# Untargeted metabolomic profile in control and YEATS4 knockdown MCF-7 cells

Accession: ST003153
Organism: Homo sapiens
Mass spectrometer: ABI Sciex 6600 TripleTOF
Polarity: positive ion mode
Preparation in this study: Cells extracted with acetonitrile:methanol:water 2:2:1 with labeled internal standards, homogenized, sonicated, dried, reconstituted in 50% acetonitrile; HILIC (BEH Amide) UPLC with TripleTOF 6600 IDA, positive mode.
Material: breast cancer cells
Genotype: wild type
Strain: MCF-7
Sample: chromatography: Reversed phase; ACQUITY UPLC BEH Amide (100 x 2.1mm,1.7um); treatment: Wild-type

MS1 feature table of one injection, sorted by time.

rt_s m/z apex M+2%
120 221.100 1.6e3 -
120 511.322 1.3e3 -
120 244.200 1.1e4 -
120 266.182 4.0e3 -
120 878.609 1.9e3 -
120 147.084 1.7e3 -
120 359.249 1.5e3 -
121 776.613 1.3e4 -
121 774.599 8.2e3 -
121 854.606 7.6e3 -
121 208.177 6.1e3 -
121 908.656 5.7e3 -
121 912.687 4.2e3 -
121 910.668 3.9e3 -
121 112.053 2.2e3 -
121 880.619 1.9e3 -
121 80.051 1.5e3 -
122 882.637 7.5e3 -
122 173.076 2.3e3 -
122 852.590 2.1e3 -
122 251.086 1.7e3 -
122 247.103 1.5e3 -
122 292.150 1.4e3 -
122 856.619 6.6e3 -
122 858.634 3.4e3 -
123 415.271 1.3e4 -
123 888.684 2.9e3 -
123 608.408 1.4e3 -
124 860.656 1.4e4 -
124 820.619 5.9e3 -
124 137.050 5.2e3 -
124 818.607 4.8e3 -
124 890.702 3.0e3 26
124 846.575 2.2e3 -
124 304.312 2.2e3 -
124 139.102 1.8e3 -
124 860.651 1.4e4 -
124 748.583 1.4e4 -
124 828.587 9.2e3 -
124 822.636 5.0e3 -
124 676.482 3.5e3 -
124 107.052 2.9e3 -
124 826.571 2.8e3 -
124 848.649 2.8e3 -
124 169.139 2.6e3 -
124 842.605 2.5e3 -
124 850.666 1.8e3 -
124 840.592 1.4e3 -
125 796.617 9.9e3 -
125 750.593 6.0e3 -
125 844.557 1.8e3 -
125 816.588 1.4e3 -
126 792.587 1.2e4 -
126 802.571 1.0e4 -
126 793.588 6.0e3 -
126 814.666 4.7e3 -
126 452.239 1.9e3 -
126 318.312 7.2e3 -
126 800.651 3.2e3 -
127 776.558 5.1e3 -
127 825.593 1.4e3 -
127 313.165 1.4e3 -
128 650.464 4.6e3 -
128 722.563 3.8e3 -
128 625.543 3.5e3 -
128 623.528 2.4e3 -
128 398.779 2.1e3 -
128 796.558 7.1e3 -
128 320.305 3.1e3 -
128 756.272 3.1e3 -
128 177.107 3.0e3 -
128 160.081 2.6e3 -
128 765.066 1.8e3 -
128 191.075 1.7e3 -
128 778.076 1.6e3 -
128 599.526 1.4e3 -
129 597.514 2.0e3 -
129 764.063 1.5e3 -
130 212.126 1.1e4 -
130 184.080 3.2e3 -
130 597.507 1.9e3 -
130 384.760 1.6e3 -
130 770.541 9.7e3 -
130 730.330 4.3e3 -
130 728.328 3.9e3 -
130 648.451 2.8e3 -
130 751.050 2.6e3 -
130 298.359 2.6e3 -
130 752.063 1.9e3 -
130 385.770 1.7e3 -
130 839.553 1.4e3 -
131 712.519 5.5e3 -
131 801.576 1.8e3 -
131 758.256 1.8e3 -
131 696.464 1.7e3 -
131 1120.359 1.7e3 -
131 1106.338 1.6e3 -
131 316.297 1.4e3 -
132 211.126 1.2e4 -
132 724.523 4.7e3 -
132 371.330 3.2e3 -
132 371.751 2.5e3 -
132 703.377 2.3e3 -
132 663.480 2.2e3 -
132 684.231 2.1e3 -
132 724.030 1.9e3 -
132 274.283 1.6e3 -
132 818.618 1.4e3 -
132 603.555 1.4e3 -
132 175.093 7.9e3 -
132 575.528 4.0e3 18
132 675.465 3.9e3 -
132 737.537 3.0e3 -
132 309.138 2.8e3 -
132 651.469 2.6e3 -
132 612.208 2.5e3 23
132 265.013 2.4e3 -
132 385.289 2.1e3 -
132 812.525 1.8e3 -
132 813.537 1.7e3 -
132 686.506 1.6e3 -
132 863.666 1.4e3 -
133 263.095 1.3e4 -
133 710.506 4.8e3 -
133 622.433 3.1e3 -
133 118.068 2.7e3 -
133 256.311 2.7e3 -
133 611.210 2.6e3 -
133 530.444 2.5e3 -
133 649.452 2.4e3 -
133 557.311 1.9e3 -
133 824.608 1.8e3 -
133 282.130 1.7e3 -
133 532.457 1.6e3 -
133 391.300 1.5e3 -
133 822.596 1.5e3 -
133 511.474 1.5e3 -
133 799.600 1.5e3 -
133 797.570 1.4e3 -
133 698.501 4.2e3 -
133 547.495 3.7e3 -
133 790.590 2.9e3 -
133 309.140 2.7e3 -
133 510.471 2.4e3 -
133 674.501 2.4e3 -
133 785.499 1.8e3 -
133 204.093 1.7e3 -
133 180.093 1.7e3 -
133 549.510 1.5e3 -
134 664.519 5.7e3 15
134 328.224 5.1e3 -
134 132.085 4.2e3 -
134 186.228 3.5e3 -
134 157.081 3.5e3 -
134 327.020 1.8e3 -
135 111.058 1.4e4 -
135 650.502 1.0e4 9
135 662.502 5.5e3 -
135 235.127 4.5e3 -
135 649.448 2.6e3 -
135 264.097 2.5e3 -
135 137.068 2.4e3 -
135 274.285 2.2e3 -
135 206.096 1.6e3 -
135 273.100 3.1e3 -
135 504.422 3.0e3 -
135 244.272 2.6e3 -
135 482.439 2.6e3 -
135 266.098 2.0e3 -
135 802.630 1.7e3 -
135 765.575 1.4e3 -
136 339.302 8.3e3 -
136 533.302 2.4e3 -
136 511.323 1.5e3 -
137 550.372 2.9e3 -
137 173.076 1.9e3 -
137 798.596 1.9e3 -
137 221.100 1.8e3 -
137 796.578 1.6e3 -
138 318.313 9.8e3 -
138 502.408 8.0e3 -
138 774.598 4.0e3 -
138 146.064 2.0e3 -
138 170.077 1.3e3 -
138 130.069 1.1e4 -
138 776.614 7.0e3 -
138 137.049 5.3e3 -
138 472.360 2.6e3 -
138 208.053 2.3e3 -
138 762.597 2.0e3 -
138 456.421 1.7e3 -
138 564.388 1.7e3 -
139 454.407 9.4e3 -
139 474.376 2.4e3 -
139 313.287 2.3e3 -
139 305.097 1.9e3 -
139 126.070 1.6e3 -
140 748.581 9.4e3 -
140 524.355 4.7e3 7
140 452.391 1.4e3 -
